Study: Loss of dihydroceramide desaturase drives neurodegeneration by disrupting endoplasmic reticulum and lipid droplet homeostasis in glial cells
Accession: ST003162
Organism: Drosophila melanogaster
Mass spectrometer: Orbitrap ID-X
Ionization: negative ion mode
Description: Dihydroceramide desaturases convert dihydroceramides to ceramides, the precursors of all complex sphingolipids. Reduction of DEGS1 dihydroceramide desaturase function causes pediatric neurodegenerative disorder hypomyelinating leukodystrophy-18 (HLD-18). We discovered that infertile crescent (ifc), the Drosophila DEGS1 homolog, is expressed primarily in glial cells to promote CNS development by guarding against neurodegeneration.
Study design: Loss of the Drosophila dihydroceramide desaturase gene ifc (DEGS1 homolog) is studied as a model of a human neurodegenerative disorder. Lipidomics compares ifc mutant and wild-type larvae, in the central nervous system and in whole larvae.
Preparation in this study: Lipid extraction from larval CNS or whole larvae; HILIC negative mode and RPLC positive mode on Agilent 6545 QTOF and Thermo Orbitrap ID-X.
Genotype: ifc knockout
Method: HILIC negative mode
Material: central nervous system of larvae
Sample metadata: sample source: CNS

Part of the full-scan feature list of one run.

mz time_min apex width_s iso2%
91.021 8.12 3.3e4 38 -
126.905 8.15 5.4e4 25 -
128.035 8.18 3.1e4 27 -
174.956 8.18 2.8e4 15 -
166.975 8.25 3.5e4 10 -
78.959 8.25 2.8e4 23 -
156.945 8.28 1.8e5 13 2
94.981 8.28 1.4e5 11 -
156.945 8.28 3.2e4 12 9
174.956 8.37 7.6e5 10 1
156.946 8.37 6.0e5 8 -
96.960 8.37 4.9e4 21 -
174.954 8.40 1.2e5 10 4
86.975 8.40 3.4e4 11 -
128.035 8.40 2.8e4 23 -
191.019 8.44 4.8e4 8 -
214.937 8.47 4.0e4 124 13
156.946 8.53 7.5e5 8 -
96.960 8.53 5.4e4 32 -
174.956 8.59 1.0e6 27 -
350.920 8.59 1.8e5 51 -
191.020 8.59 6.4e4 19 -
86.975 8.59 5.1e4 57 -
91.022 8.63 1.3e5 17 -
88.040 8.72 3.0e4 11 -
94.981 8.88 1.2e5 32 -
126.905 8.88 4.6e4 25 -
196.938 8.88 2.8e4 70 -
91.022 8.94 1.3e5 23 -
128.035 8.94 2.9e4 38 -
338.989 8.97 4.3e4 13 -
174.956 9.32 8.1e5 23 -
156.946 9.32 6.0e5 36 -
91.022 9.32 1.5e5 21 -
94.981 9.32 1.2e5 10 -
93.009 9.32 1.2e5 46 -
126.905 9.32 4.6e4 21 -
128.035 9.45 2.7e4 25 -
91.022 9.48 1.4e5 10 -
93.009 9.58 1.1e5 10 -
